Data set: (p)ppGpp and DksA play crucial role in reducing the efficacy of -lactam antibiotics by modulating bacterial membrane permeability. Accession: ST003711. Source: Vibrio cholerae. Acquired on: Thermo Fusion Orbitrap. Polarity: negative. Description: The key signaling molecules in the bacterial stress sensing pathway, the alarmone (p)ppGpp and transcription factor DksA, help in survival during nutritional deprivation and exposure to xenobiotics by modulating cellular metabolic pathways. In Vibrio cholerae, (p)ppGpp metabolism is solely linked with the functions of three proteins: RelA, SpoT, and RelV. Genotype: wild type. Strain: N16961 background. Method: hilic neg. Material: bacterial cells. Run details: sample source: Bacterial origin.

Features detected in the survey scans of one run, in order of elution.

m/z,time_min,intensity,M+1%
305.082,0.14,1.9e4,-
218.960,0.14,1.1e4,-
259.816,0.14,5.3e3,-
97.041,0.14,5.0e3,-
187.861,0.17,4.9e3,-
213.056,0.20,1.8e4,-
248.830,0.20,5.5e3,-
220.853,0.23,1.5e4,-
184.886,0.23,8.8e3,-
163.839,0.23,5.1e3,-
432.672,0.23,4.9e3,-
212.921,0.23,4.8e3,-
167.071,0.26,5.2e3,-
164.836,0.29,4.9e4,-
161.842,0.32,5.5e3,-
442.700,0.32,5.4e3,-
336.780,0.35,6.1e3,-
158.847,0.38,1.0e4,-
443.200,0.38,7.5e3,-
222.850,0.41,1.1e4,-
232.925,0.41,5.4e3,-
598.597,0.41,5.2e3,-
572.595,0.41,5.2e3,-
700.364,0.41,5.1e3,-
750.337,0.44,5.0e3,-
468.792,0.47,5.3e3,-
145.087,0.47,5.0e3,-
600.475,0.49,5.8e3,-
192.959,0.49,5.8e3,-
166.836,0.49,5.3e3,-
154.947,0.49,5.0e3,-
382.873,0.49,5.0e3,-
164.035,0.52,5.4e3,-
438.706,0.52,4.8e3,-
770.304,0.55,6.2e3,-
524.545,0.55,5.3e3,-
262.848,0.55,5.1e3,-
266.835,0.55,4.8e3,-
328.749,0.58,6.9e3,-
459.043,0.58,6.3e3,-
